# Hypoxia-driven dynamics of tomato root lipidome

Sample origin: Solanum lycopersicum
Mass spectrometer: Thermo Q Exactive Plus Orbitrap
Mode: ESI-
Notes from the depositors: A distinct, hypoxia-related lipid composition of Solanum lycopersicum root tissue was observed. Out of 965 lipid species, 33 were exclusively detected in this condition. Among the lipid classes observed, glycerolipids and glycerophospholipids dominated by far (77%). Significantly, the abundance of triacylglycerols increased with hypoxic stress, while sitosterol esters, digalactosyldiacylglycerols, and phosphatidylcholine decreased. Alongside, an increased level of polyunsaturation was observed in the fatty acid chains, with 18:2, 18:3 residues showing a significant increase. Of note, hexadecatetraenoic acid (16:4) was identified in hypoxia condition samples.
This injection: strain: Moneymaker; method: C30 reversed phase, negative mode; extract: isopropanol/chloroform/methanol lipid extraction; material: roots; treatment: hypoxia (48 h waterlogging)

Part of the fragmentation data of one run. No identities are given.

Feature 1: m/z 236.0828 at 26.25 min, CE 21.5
m/z 50.0284,1508; 52.9168,1306; 91.9300,1774; 103.9187,3762; 118.8562,1290; 174.0085,1858; 176.0246,10000; 178.0399,8560; 190.8143,1614; 203.9407,2388; 204.9390,2708; 236.0814,4792

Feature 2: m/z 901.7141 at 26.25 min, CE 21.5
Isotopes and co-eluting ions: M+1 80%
m/z 69.0233,2661; 69.0773,2169; 71.0166,10000; 71.0207,3533; 139.0732,2888; 161.1540,2401; 167.8846,2266; 176.8393,3157; 408.9152,2722; 465.3789,2634; 738.3350,3491

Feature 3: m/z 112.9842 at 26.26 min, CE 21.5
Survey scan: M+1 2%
m/z 59.0487,151; 68.9942,10000; 70.0427,121; 70.0470,147; 112.9842,941

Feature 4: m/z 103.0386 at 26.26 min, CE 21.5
m/z 57.0331,10000; 59.0487,2435; 103.0385,2039

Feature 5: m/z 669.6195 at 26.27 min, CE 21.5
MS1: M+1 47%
m/z 625.6292,507; 669.6195,10000

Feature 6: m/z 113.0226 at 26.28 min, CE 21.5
m/z 59.0487,134; 68.9942,10000

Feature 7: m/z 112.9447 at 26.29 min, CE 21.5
m/z 59.0487,164; 68.9942,10000

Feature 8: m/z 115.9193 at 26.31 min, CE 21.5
m/z 99.9243,1282; 115.9193,10000

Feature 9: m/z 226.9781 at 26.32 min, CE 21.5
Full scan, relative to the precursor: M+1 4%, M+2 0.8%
m/z 68.9942,690; 112.9842,10000; 158.9752,115

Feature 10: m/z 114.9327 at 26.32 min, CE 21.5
m/z 59.0122,454; 68.9943,6030; 84.0115,326; 97.9298,1021; 99.9244,2944; 107.9481,377; 114.9327,10000

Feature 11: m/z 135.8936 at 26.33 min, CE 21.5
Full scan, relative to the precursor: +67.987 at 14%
m/z 51.4621,533; 52.2479,552; 59.2701,533; 63.2981,483; 68.5511,503; 71.1616,550; 71.1651,1971; 103.3853,532; 105.5935,535; 111.4696,480; 119.0576,515; 124.7546,561; 135.8935,10000

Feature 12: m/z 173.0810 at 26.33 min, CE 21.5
m/z 52.9702,615; 111.0803,4851; 129.8779,1292; 173.0809,10000

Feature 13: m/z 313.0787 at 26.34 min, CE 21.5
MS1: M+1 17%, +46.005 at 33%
m/z 75.0072,790; 91.0206,10000; 106.1353,320; 160.0007,334; 163.8399,327; 177.0447,326; 262.9135,293; 297.0460,770

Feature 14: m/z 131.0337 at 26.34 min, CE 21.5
m/z 72.9128,2152; 79.0037,2009; 85.0642,2559; 87.0437,8145; 97.9987,1947; 99.9240,7207; 113.9247,10000; 123.9327,1992; 131.0337,4468

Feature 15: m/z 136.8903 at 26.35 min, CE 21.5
m/z 93.0333,770; 93.0442,345; 136.8905,10000

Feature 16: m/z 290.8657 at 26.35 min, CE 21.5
m/z 98.1240,381; 164.8881,961; 258.8758,10000

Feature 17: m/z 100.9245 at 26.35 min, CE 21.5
m/z 99.9243,2983; 100.9245,4656; 100.9321,10000; 100.9444,2422

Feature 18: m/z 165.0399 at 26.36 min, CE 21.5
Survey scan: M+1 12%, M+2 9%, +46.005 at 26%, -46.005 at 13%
m/z 61.0076,688; 87.9933,692; 93.0328,864; 121.0283,3533; 149.0087,10000; 165.0398,6538

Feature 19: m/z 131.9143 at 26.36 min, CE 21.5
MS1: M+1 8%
m/z 99.9243,1190; 100.9318,549; 115.9194,10000; 116.9849,249

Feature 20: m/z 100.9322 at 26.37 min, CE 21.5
m/z 70.8790,201; 100.9321,10000

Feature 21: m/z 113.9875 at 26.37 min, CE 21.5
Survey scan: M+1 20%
m/z 59.0485,352; 68.9942,10000; 69.9012,2303; 69.9976,8027; 79.0722,166; 97.9299,395; 113.9875,1449

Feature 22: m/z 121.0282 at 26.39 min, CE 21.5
m/z 69.9548,1306; 69.9592,2424; 94.0280,344; 121.0281,10000

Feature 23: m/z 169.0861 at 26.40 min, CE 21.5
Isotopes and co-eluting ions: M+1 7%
m/z 71.0486,604; 125.0596,659; 125.0958,10000; 169.0863,3950

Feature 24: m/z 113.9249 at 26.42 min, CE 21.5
m/z 50.9746,145; 51.0535,163; 57.0332,303; 68.9942,10000; 69.9976,7617; 72.8934,215; 97.9300,403; 113.9249,4507

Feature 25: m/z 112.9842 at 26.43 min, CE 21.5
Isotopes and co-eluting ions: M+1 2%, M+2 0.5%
m/z 59.0487,142; 68.9942,10000; 70.0448,337; 112.9841,991

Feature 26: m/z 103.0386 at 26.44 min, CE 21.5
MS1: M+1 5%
m/z 57.0331,10000; 59.0487,2712; 61.9869,1187; 103.0384,1257

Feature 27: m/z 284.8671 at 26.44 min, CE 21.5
m/z 68.9942,433; 71.0553,2712; 112.9843,3066; 115.9181,499; 138.0779,442; 158.8893,787; 165.8142,446; 252.8769,10000

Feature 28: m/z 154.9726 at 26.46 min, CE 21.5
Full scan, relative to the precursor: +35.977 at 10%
m/z 58.9900,1019; 60.9856,2362; 68.9942,1747; 87.0067,117; 101.0368,146; 110.9828,204; 111.0800,259; 111.8838,117; 112.9842,10000; 154.9728,320

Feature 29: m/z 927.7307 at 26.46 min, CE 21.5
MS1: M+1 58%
m/z 67.9325,4304; 97.2687,10000; 219.1802,7241

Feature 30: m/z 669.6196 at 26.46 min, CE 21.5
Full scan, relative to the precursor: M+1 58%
m/z 221.1404,202; 325.8262,191; 348.1543,202; 625.6292,549; 669.6196,10000
